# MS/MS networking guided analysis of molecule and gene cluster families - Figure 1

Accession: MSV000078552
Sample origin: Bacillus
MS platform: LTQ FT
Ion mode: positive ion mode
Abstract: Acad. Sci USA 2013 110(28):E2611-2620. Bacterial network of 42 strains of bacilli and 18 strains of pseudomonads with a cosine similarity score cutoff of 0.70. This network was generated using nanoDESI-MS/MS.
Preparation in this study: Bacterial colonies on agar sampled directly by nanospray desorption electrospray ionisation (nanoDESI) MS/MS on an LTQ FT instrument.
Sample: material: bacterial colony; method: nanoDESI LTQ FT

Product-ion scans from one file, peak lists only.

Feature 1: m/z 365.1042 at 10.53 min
strong (>30%): 203.204 305.146 347.119
medium (5-30%): 185.140 275.118
weak (<5%): 306.253 335.238 348.291 356.033

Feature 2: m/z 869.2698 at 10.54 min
strong (>30%): 527.224 850.234
medium (5-30%): 586.503 697.428 706.118 708.999 712.341 732.943 741.459 748.084 749.092 753.607 784.772 808.301 809.486 829.091 851.074 851.839 852.720 858.819 859.713 867.712
weak (<5%): 568.788 638.338 639.822 667.432 687.994 707.936 783.764 786.038 824.499 833.380 838.376 840.708 846.062 849.601

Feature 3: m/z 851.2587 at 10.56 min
strong (>30%): 509.247 527.261 671.287 689.269 791.240
medium (5-30%): 347.225 365.215 510.258 528.377 629.311 672.242 690.350 731.221 792.300 833.268 834.401
weak (<5%): 301.240 467.179 551.636 597.901 630.413 678.610 732.317 761.276 831.929

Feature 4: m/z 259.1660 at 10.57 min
strong (>30%): 191.170 214.254 215.177 240.137 241.120 242.161
medium (5-30%): 90.072 104.069 132.054 147.113 157.110 167.189 171.190 175.216 178.130 185.105 187.153 189.044 199.201 200.124 212.106 217.181 218.174 221.166 222.269 223.259 227.209 231.060 235.106 243.217
weak (<5%): 140.158 179.168

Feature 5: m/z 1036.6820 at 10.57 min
strong (>30%): 685.545 1017.548 1018.639
medium (5-30%): 441.268 483.401 508.423 531.292 554.378 596.421 677.317 695.609 709.504 790.272 792.636 808.159 833.495 858.920 870.323 873.432 874.404 875.198 877.234 887.288 905.477 907.543 915.337 916.375 923.588 945.262 954.201 955.029 957.383 991.098 999.506 1000.282 1008.770

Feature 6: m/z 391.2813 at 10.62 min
strong (>30%): 149.123 279.256 372.258 373.257 374.211
medium (5-30%): 167.125 190.179 236.231 244.257 250.276 264.201 271.109 272.045 273.024 275.277 292.302 300.862 301.911 318.128 319.252 329.257 331.188 333.905 345.342 346.309 347.332 348.366 355.275 356.300 362.350 367.334 375.149 381.422 382.399 383.340 384.116

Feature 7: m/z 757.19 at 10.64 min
strong (>30%): 518.494 566.071 677.346 734.659 738.480 739.522 740.466 747.924
medium (5-30%): 429.320 519.601 520.428 527.197 528.346 557.294 558.906 576.318 585.220 596.263 636.116 637.308 641.343 642.547 659.521 668.151 674.306 695.844 699.747 703.102 710.918 712.314 721.359 735.407 737.772 744.396 747.041 748.760

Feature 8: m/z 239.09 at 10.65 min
strong (>30%): 111.132 123.019 191.218 192.175 193.151 194.249 200.118 202.198 221.166 222.160
medium (5-30%): 121.162 125.161 129.107 139.147 143.121 146.155 151.104 153.063 162.195 163.187 164.191 168.171 177.196 179.155 182.103 190.195 195.158 197.151 198.147 203.199 207.217 208.120 208.899 210.957 215.774 226.137

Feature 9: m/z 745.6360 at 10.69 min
strong (>30%): 726.339 727.157 727.933 735.568
medium (5-30%): 555.098 615.409 616.304 626.083 643.523 644.565 655.374 656.355 660.729 671.090 674.328 677.173 678.013 681.975 682.606 684.258 685.385 698.914 700.365 701.189 702.126 703.012 708.367 709.526 712.982 716.888 722.816 724.806 728.818 733.232 736.464 737.417

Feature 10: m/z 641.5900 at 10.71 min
strong (>30%): 528.321 595.403 623.124
medium (5-30%): 283.329 374.040 453.249 467.362 525.207 526.262 527.264 529.260 550.120 551.075 552.159 553.100 554.067 555.169 568.814 572.946 574.054 580.230 581.171 583.212 584.096 594.208 597.119 598.666 605.152 613.120 618.761 622.154 624.287 625.727 628.738 631.631 632.633

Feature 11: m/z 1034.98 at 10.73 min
strong (>30%): 998.789 1015.526 1016.365 1017.755
medium (5-30%): 465.679 528.304 617.174 708.499 709.613 710.656 717.673 787.531 789.518 801.631 802.730 811.657 847.143 870.375 898.968 935.888 962.714 966.225 973.000 974.064 975.596 988.661 989.669 990.438 994.842 996.834 1004.593 1005.295 1008.319 1017.047 1020.256 1025.292

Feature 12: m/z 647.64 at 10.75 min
strong (>30%): 338.417 601.037 628.281 629.061 630.062
medium (5-30%): 527.377 531.225 552.059 556.188 557.091 558.977 560.652 575.013 579.120 579.933 580.733 582.961 584.007 586.179 587.168 588.178 589.243 600.049 602.078 603.120 604.145 611.001 612.160 614.582 616.651 619.492 624.139 637.395 638.351 639.643
weak (<5%): 419.328

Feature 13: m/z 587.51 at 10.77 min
strong (>30%): 527.228 568.311 569.077 570.089
medium (5-30%): 413.267 417.188 424.292 425.305 456.230 467.244 472.061 474.050 490.195 491.049 497.190 518.232 519.020 520.127 523.212 526.148 528.258 530.390 540.422 541.054 541.859 542.719 550.652 552.091 557.151 560.101 561.082 564.681 566.820 577.295 578.169 579.054

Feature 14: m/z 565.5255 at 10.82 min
strong (>30%): 519.000 546.144 547.018
medium (5-30%): 428.347 428.987 433.229 435.371 444.421 445.417 449.358 451.170 469.217 474.040 480.095 480.866 489.972 492.029 496.291 497.081 497.970 498.947 500.065 501.059 502.329 504.404 518.337 520.247 521.222 548.168 555.325 556.033
weak (<5%): 418.359 481.899 493.126 511.444 529.061

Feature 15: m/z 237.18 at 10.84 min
strong (>30%): 162.211 169.068 191.053 201.173 218.229 219.119 220.061
medium (5-30%): 105.094 110.084 111.105 138.045 149.158 151.121 159.173 161.143 163.206 166.159 167.065 168.056 173.153 177.215 178.215 179.117 180.157 190.182 192.077 193.169 194.165 195.098 196.129 200.073 206.192 207.132 209.215 221.055
weak (<5%): 137.086

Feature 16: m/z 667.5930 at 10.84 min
strong (>30%): 648.225 649.309
medium (5-30%): 429.173 438.330 445.222 501.263 504.122 505.236 519.360 527.302 534.356 537.304 538.266 550.250 551.400 552.344 553.381 554.431 567.335 570.090 599.081 600.094 605.695 607.102 608.084 620.344 621.072 622.242 623.273 630.262 635.449 636.403 644.475 650.192 651.059 657.460

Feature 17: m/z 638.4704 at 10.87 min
strong (>30%): 527.258 619.275 620.257 621.287
medium (5-30%): 295.140 311.352 387.045 429.330 446.370 451.432 484.265 489.221 490.262 491.389 506.463 507.366 508.300 509.411 510.345 517.229 518.267 521.317 522.255 523.337 524.336 525.378 526.541 549.186 569.325 577.336 591.601 593.254 594.403 602.357 622.401 628.645

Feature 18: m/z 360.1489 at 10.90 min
strong (>30%): 299.127 325.196 341.343 342.261 343.306
medium (5-30%): 179.093 180.084 213.263 214.115 224.209 226.134 227.243 228.262 229.291 239.234 240.117 243.239 244.281 245.174 246.243 247.307 269.283 272.218 281.182 282.292 296.228 298.347 300.178 301.249 314.345 315.229 317.229 323.073 329.335 344.411 350.674

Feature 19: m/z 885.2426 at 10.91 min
strong (>30%): 542.120 543.219 866.329 867.343
medium (5-30%): 380.193 381.169 527.274 540.954 591.278 602.228 609.226 642.525 673.170 689.284 698.173 719.308 720.360 721.686 729.293 737.203 738.291 739.371 753.305 755.191 756.255 757.445 765.095 767.251 769.176 785.961 825.414 840.533 841.362 842.586 865.504 868.304

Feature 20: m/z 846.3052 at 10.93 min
strong (>30%): 325.327 504.303 689.105 698.249 699.171 726.242 727.246 786.750 787.448 801.360 827.343 828.283 829.344
medium (5-30%): 342.058 487.015 503.210 510.590 576.211 603.466 645.339 690.120 712.257 715.449 725.219 729.263 730.964 755.114 762.063 763.188 767.292 785.150 798.646 800.313 803.395 814.967 830.531

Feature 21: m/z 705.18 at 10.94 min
strong (>30%): 527.257 532.929 543.306 584.319 644.076 645.212 660.239 686.222 687.193
medium (5-30%): 362.228 423.107 429.310 461.308 475.553 523.611 525.000 528.332 533.910 541.488 542.537 548.252 549.419 558.243 572.043 573.231 574.337 575.250 585.219 590.409 628.225 659.301 661.548 668.374 685.264 688.417 703.608

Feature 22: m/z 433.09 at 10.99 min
strong (>30%): 207.060 365.150 387.040
medium (5-30%): 326.983 353.192 414.403 415.306
weak (<5%): 147.149 252.146 253.167 263.175 267.211 272.151 343.197 344.120 364.241 372.169 373.123 388.009 397.261 402.250 416.262 424.198

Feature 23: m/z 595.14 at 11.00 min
strong (>30%): 351.161 527.197 576.261 577.240
medium (5-30%): 252.167 253.136 350.137 405.255 407.355 414.237 415.136 429.171 432.337 438.261 448.140 460.211 463.297 474.198 479.310 481.255 482.008 504.215 509.070 510.218 534.139 535.069 536.027 548.208 549.120 550.314 551.376 558.070 559.233 564.775 578.161 585.459

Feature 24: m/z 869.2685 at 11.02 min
strong (>30%): 705.102 807.338 847.326 848.400 849.332
medium (5-30%): 362.378 527.473 532.672 573.346 590.612 591.331 638.318 687.243 689.428 715.892 727.236 738.488 745.950 747.198 752.463 766.266 777.336 806.463 808.191 819.615 820.676 821.538 822.685 830.045 830.968 840.531 844.308 850.191 857.527 865.840 866.601

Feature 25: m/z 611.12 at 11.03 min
strong (>30%): 355.114 527.230 543.122 564.996 592.206 593.292
medium (5-30%): 223.077 267.041 268.039 281.110 356.163 367.191 403.119 430.079 431.179 445.156 460.151 463.258 489.976 491.075 520.001 521.080 541.943 550.239 551.143 564.058 566.142 567.246 574.088 575.010 594.344 602.065
weak (<5%): 464.228 479.181 480.103 552.095

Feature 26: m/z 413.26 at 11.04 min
strong (>30%): 301.213 353.177 394.222 395.240
medium (5-30%): 171.160 189.120 212.238 232.110 233.146 292.154 293.164 299.214 302.243 322.278 323.185 343.920 345.000 352.157 366.097 367.009 368.158 369.159 370.000 377.270 383.316 396.257 403.195 404.036 405.020
weak (<5%): 191.180 241.216 276.316 300.217 350.227 354.177 355.179

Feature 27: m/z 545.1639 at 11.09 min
strong (>30%): 201.071 365.162 499.274 526.237 527.230 535.076
medium (5-30%): 202.105 266.269 364.146 376.652 399.195 413.246 424.201 425.073 429.073 430.227 447.167 448.220 449.159 453.969 455.135 475.970 476.972 483.353 484.234 485.138 486.160 487.252 488.545 498.353 500.382 501.186 509.094 525.567 528.325 536.099

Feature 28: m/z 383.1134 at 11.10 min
strong (>30%): 202.074 203.158 366.195
medium (5-30%): 292.245 293.146 314.014 315.160 339.172 364.079 365.145 367.278 373.103
weak (<5%): 165.982 226.132 263.100 264.292 267.249 269.278 294.196 295.218 309.252 311.189 322.258 323.064 324.024 335.937 337.027 338.174 340.173 346.133 347.184 352.308 373.793 374.398

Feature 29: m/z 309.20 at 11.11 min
strong (>30%): 248.928 291.161
medium (5-30%): 140.120 203.233 218.273 219.169 221.182 225.184 241.168 250.073 251.154 263.074 264.084 264.917 266.200 273.221 278.204 279.160 290.332 292.152
weak (<5%): 135.180 146.877 172.869 188.223 193.144 195.121 207.130 209.143 235.270 237.060 239.223 247.088 252.283 260.929 262.225 267.165

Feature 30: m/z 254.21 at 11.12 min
strong (>30%): 194.160 195.133 207.095 236.159 237.096
medium (5-30%): 165.154 191.215 196.223 197.166 208.120 209.171 210.087 211.146 212.126 213.149 219.076 222.255 223.974 224.947 235.144 245.228
weak (<5%): 137.135 141.178 150.087 151.170 156.183 159.033 163.117 169.185 178.072 181.223 193.044 200.872 218.101 223.240 226.010

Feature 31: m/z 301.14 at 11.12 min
strong (>30%): 132.087 212.129 213.136 232.949 245.115 256.308 272.171 282.192 283.095 284.248
medium (5-30%): 120.107 151.160 164.156 171.098 176.149 197.242 210.146 211.144 226.184 228.254 229.210 231.952 234.903 240.232 241.108 255.190 257.310 259.245 264.171 265.311 266.273 270.319 271.148 273.155 281.229 293.308

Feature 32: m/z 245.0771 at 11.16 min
strong (>30%): 200.185 226.221
medium (5-30%): 176.166 185.116 201.249 227.157 228.245 235.181
weak (<5%): 112.076 129.128 177.136 186.097 209.072 214.262 223.855 236.031

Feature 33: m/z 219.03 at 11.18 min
strong (>30%): 200.086 201.096
medium (5-30%): 148.114 151.024 159.187 172.166 173.201 175.168 176.087 177.051 183.036 184.030 202.074 203.219 210.117
weak (<5%): 83.069 121.117 155.016 156.159 158.073 163.208 178.035 179.140 182.169 188.029 196.990 198.017 209.172

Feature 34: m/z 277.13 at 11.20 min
strong (>30%): 202.996 258.105 259.185 260.257
medium (5-30%): 139.960 186.152 187.095 188.087 204.118 216.146 217.165 219.199 221.247 230.119 230.996 232.114 232.963 235.235 246.274 248.077 261.184 267.326 270.840
weak (<5%): 151.047 156.945 164.096 165.123 200.230 205.233 212.886 215.217 241.183 247.105 248.984 253.214 268.736

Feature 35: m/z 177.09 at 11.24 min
strong (>30%): 121.110 149.096
medium (5-30%): 159.046
weak (<5%): 108.139 131.119 133.083 134.062

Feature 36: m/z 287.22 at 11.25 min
strong (>30%): 226.210 242.145 268.106 269.094
medium (5-30%): 135.073 150.173 151.137 195.063 196.118 197.101 198.093 201.114 208.131 210.153 214.033 215.067 218.109 219.135 225.048 227.092 229.162 240.068 241.131 243.070 244.049 245.059 245.987 250.179 250.891 255.947 257.190 258.157 265.746 270.138 277.131 278.018

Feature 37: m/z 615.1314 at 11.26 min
strong (>30%): 568.938 595.968 597.052
medium (5-30%): 357.229 359.154 468.758 524.229 525.056 546.208 547.108 550.900 554.020 555.081 557.024 567.969 570.029 577.977 579.003 591.073 598.249
weak (<5%): 488.947 499.898 518.125 519.218 528.985 543.844 549.894 552.000 553.122 571.940 580.280 581.759 583.507 587.013 605.022 605.708

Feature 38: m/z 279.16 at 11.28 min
strong (>30%): 149.170 204.972 210.096 211.010 231.897 233.010 260.236 261.072
medium (5-30%): 151.102 157.097 166.142 167.207 203.236 207.063 218.190 219.091 221.087 231.210 234.102 235.156 236.154 237.027 241.166 242.168 243.094 248.200 249.102 251.193 257.722 262.111 269.322 270.077 272.142
weak (<5%): 150.084 163.115 271.023

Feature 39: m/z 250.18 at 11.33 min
strong (>30%): 188.987 204.154 231.196 232.204 233.146
medium (5-30%): 115.059 123.035 136.167 149.095 160.997 173.194 178.159 179.138 181.090 183.113 190.012 191.125 192.140 193.120 199.936 203.128 205.095 206.145 207.143 208.133 209.161 214.262 215.161 218.998 219.910 220.983 223.141 229.086
weak (<5%): 163.107 177.087 222.152

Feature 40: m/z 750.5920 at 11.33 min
strong (>30%): 731.785 732.830
medium (5-30%): 493.324 615.666 628.307 629.576 631.139 650.891 653.996 660.075 660.981 661.668 672.245 676.044 681.895 682.899 686.962 689.286 690.038 691.857 692.790 695.930 703.320 704.059 704.985 705.781 706.770 709.801 714.176 717.110 718.312 723.214 727.527 731.084 740.902 741.832
